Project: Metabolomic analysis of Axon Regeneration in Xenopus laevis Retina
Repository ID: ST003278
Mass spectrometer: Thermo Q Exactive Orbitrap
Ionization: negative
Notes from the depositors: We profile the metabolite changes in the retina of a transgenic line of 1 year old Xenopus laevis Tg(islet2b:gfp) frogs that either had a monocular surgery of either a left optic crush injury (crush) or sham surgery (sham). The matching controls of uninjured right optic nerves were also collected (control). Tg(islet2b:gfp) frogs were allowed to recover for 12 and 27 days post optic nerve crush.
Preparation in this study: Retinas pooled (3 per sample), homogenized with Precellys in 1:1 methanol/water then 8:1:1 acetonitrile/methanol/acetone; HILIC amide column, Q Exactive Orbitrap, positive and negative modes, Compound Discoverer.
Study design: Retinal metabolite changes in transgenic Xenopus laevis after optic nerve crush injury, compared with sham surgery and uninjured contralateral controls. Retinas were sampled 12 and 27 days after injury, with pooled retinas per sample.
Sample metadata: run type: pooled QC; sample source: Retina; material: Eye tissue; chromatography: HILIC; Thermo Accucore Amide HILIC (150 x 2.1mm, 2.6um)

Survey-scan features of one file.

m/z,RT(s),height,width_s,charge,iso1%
129.9747,133,4.6e4,6,-,-
170.8700,133,4.6e4,7,-,-
315.6936,133,4.4e4,8,-,-
146.9376,133,4.2e4,4,-,-
135.9699,133,4.2e4,9,-,-
257.8191,133,4.1e4,8,-,-
305.9633,133,3.7e4,8,-,-
314.1123,133,3.4e4,7,1,21
158.8458,133,3.3e4,9,-,-
309.6996,133,3.2e4,8,-,-
248.9604,133,3.0e4,7,-,-
290.7545,133,2.9e4,14,-,-
172.8670,133,2.8e4,7,-,-
146.9649,133,2.7e4,6,-,-
179.9020,133,2.6e4,6,-,-
169.8487,133,2.5e4,9,-,-
105.9592,133,2.5e4,14,-,-
167.8507,133,2.3e4,9,-,-
312.7312,133,2.3e4,9,-,-
283.7097,133,2.3e4,15,-,-
231.9313,133,2.1e4,6,-,-
235.8052,133,2.1e4,6,-,-
182.8960,133,2.1e4,5,-,-
192.9282,133,2.0e4,7,-,-
144.8939,133,2.0e4,43,-,-
351.9107,133,2.0e4,6,-,-
145.9407,133,1.9e4,4,-,-
292.7527,133,1.8e4,8,-,-
159.8778,133,1.8e4,4,-,-
316.9478,133,1.8e4,7,-,-
258.9158,133,1.6e4,4,-,-
144.8926,133,1.6e4,23,-,-
190.0034,133,1.6e4,8,-,-
288.7564,133,1.6e4,13,-,-
356.6807,133,1.5e4,8,-,-
314.7289,133,1.4e4,13,-,-
299.7201,133,1.4e4,7,-,-
309.9582,133,1.3e4,7,-,-
358.6788,133,1.3e4,9,-,-
349.9127,133,1.3e4,8,-,-
188.8434,133,1.3e4,16,-,-
225.8969,133,1.2e4,4,-,-
436.0713,133,1.2e4,7,-,-
126.8798,133,1.2e4,9,-,-
387.0780,133,1.2e4,8,-,-
276.7136,133,1.2e4,7,-,-
188.9325,133,1.1e4,8,-,-
250.7387,133,1.1e4,14,-,-
135.0747,133,1.1e4,5,-,-
108.9344,133,1.1e4,6,-,-
251.7867,133,1.0e4,9,-,-
308.9980,133,1.0e4,8,-,-
835.5119,133,9.6e3,13,-,-
257.9190,133,9.1e3,7,-,-
181.8991,133,9.1e3,12,-,-
353.9085,133,8.9e3,9,-,-
100.9037,133,8.4e3,31,-,-
301.7180,133,8.3e3,10,-,-
234.7612,133,8.2e3,5,-,-
217.8651,133,8.2e3,6,-,-
170.9433,133,7.8e3,5,-,-
171.8468,133,7.7e3,8,-,-
382.0996,133,7.5e3,8,-,-
322.6612,133,7.4e3,7,-,-
144.8533,133,6.6e3,12,-,-
433.0998,133,6.4e3,10,-,-
332.1230,133,6.4e3,17,-,-
171.8701,133,6.3e3,21,-,-
154.9227,133,6.2e3,8,-,-
249.7890,133,5.9e3,35,-,-
265.9507,133,5.8e3,6,-,-
252.7365,133,5.7e3,14,-,-
301.7691,133,5.4e3,5,-,-
102.9008,133,5.0e3,12,-,-
789.4699,133,4.6e3,12,-,-
174.8640,133,4.6e3,10,-,-
451.0386,133,4.5e3,28,-,-
308.9639,133,4.4e3,6,-,-
665.0418,133,4.3e3,19,-,-
202.7956,133,4.3e3,15,-,-
472.0382,133,4.2e3,8,-,-
277.8211,133,4.2e3,10,-,-
142.8956,134,5.4e4,25,-,-
124.9232,134,4.7e4,6,-,-
126.9212,134,4.2e4,7,-,-
78.9176,134,3.0e4,6,-,-
273.7416,134,1.3e4,8,-,-
262.7666,134,1.0e4,8,-,-
321.1027,134,9.6e3,9,-,-
383.1573,134,8.7e3,9,-,-
212.8342,134,8.4e3,8,-,-
124.9539,134,8.3e3,13,-,-
172.0730,134,7.7e3,7,-,-
232.7636,134,7.7e3,7,-,-
172.0650,134,7.1e3,6,-,-
209.0612,134,6.9e3,9,-,-
360.6767,134,6.6e3,14,-,-
210.7831,134,6.6e3,12,-,-
266.7616,134,6.1e3,8,-,-
317.6917,134,6.0e3,12,-,-
156.8725,134,5.3e3,9,-,-
218.9866,134,5.1e3,17,-,-
837.5270,134,5.1e3,25,-,-
223.0195,134,4.6e3,22,-,-
473.0039,134,4.6e3,20,-,-
226.9657,134,4.3e3,7,-,-
260.0043,134,4.3e3,17,-,-
299.7716,134,4.2e3,6,-,-
237.0883,134,4.1e3,9,-,-
205.8150,134,3.8e3,10,-,-
178.9765,135,4.2e4,16,-,-
80.9155,135,3.3e4,6,-,-
102.9556,135,2.5e4,5,-,-
98.9056,135,1.6e4,37,-,-
164.0040,136,4.9e4,5,-,-
167.9002,136,9.7e3,30,-,-
186.8454,136,7.5e3,16,-,-
240.7607,136,7.5e3,8,-,-
139.8959,136,6.6e3,40,-,-
484.2639,136,5.8e3,8,-,-
214.8324,136,5.4e3,15,-,-
419.0842,136,4.2e3,21,-,-
172.0833,137,5.1e4,12,-,-
125.8979,137,4.0e4,9,-,-
121.9119,137,2.1e4,47,-,-
834.5088,137,1.9e4,24,-,-
132.8699,137,1.2e4,7,-,-
288.0875,137,1.0e4,9,-,-
231.8290,137,7.8e3,38,-,-
515.0509,137,4.3e3,12,-,-
233.9305,137,3.9e3,8,-,-
178.9765,141,3.7e4,8,-,-
107.9926,142,7.7e4,9,-,-
139.0009,142,7.3e4,4,-,-
137.0080,142,3.4e4,4,-,-
146.9650,142,2.6e4,6,-,-
224.8033,142,2.2e4,4,-,-
78.9176,142,1.9e4,9,-,-
132.8693,142,1.3e4,7,-,-
288.0874,142,9.2e3,10,-,-
170.9434,142,8.8e3,7,-,-
218.0984,142,6.5e3,9,-,-
293.1762,142,5.1e3,12,-,-
111.0188,142,4.9e3,13,-,-
501.0356,142,4.1e3,9,-,-
373.0103,142,4.1e3,10,-,-
180.9724,143,5.3e4,4,-,-
248.9604,143,3.0e4,6,-,-
316.9480,143,1.2e4,7,-,-
309.9584,143,9.8e3,5,-,-
172.1093,143,7.8e3,28,-,-
132.8639,143,7.3e3,8,-,-
156.8717,143,5.1e3,6,-,-
139.0009,145,7.6e4,6,-,-
224.8031,145,1.8e4,5,-,-
112.9822,145,1.6e4,12,-,-
160.8673,146,3.6e3,24,-,-
138.8591,149,8.3e4,12,-,-
199.8231,149,6.4e4,4,-,-
172.0831,149,5.6e4,17,-,-
172.0910,149,5.4e4,14,-,-
135.9699,149,3.6e4,6,-,-
78.9176,149,1.5e4,4,-,-
104.9527,149,7.1e3,15,-,-
187.8622,149,5.8e3,13,-,-
110.9326,149,5.7e3,6,-,-
306.9667,149,4.6e3,15,-,-
107.9926,150,6.9e4,13,-,-
84.9499,150,5.9e4,5,-,-
180.9724,150,5.4e4,4,-,-
172.0839,150,5.1e4,5,-,-
129.9748,150,4.4e4,4,-,-
128.9585,150,4.3e4,4,-,-
273.8273,150,2.4e4,5,-,-
102.9556,150,2.1e4,7,-,-
105.9592,150,2.0e4,16,-,-
275.8242,150,1.9e4,13,-,-
105.0181,150,1.7e4,4,-,-
172.0796,150,1.2e4,12,-,-
339.2001,150,1.1e4,4,-,-
836.5240,150,9.7e3,30,-,-
195.8052,150,7.7e3,6,-,-
197.8016,150,7.7e3,12,-,-
161.8643,150,7.6e3,7,-,-
234.7613,150,5.4e3,15,-,-
601.0290,150,4.9e3,28,-,-
326.1878,150,4.3e3,10,-,-
233.9304,150,4.1e3,17,-,-
218.0875,151,5.7e3,15,-,-
135.0301,155,5.7e4,6,-,-
178.9765,155,4.9e4,10,-,-
130.9914,155,7.7e3,95,-,-
259.0010,156,7.5e4,48,-,-
194.9880,156,4.0e4,65,-,-
105.9592,156,3.1e4,5,-,-
222.8110,156,3.0e4,13,-,-
172.0817,156,2.9e4,5,-,-
146.9074,156,2.9e4,20,-,-
172.0932,156,2.0e4,7,-,-
197.8025,156,1.5e4,14,-,-
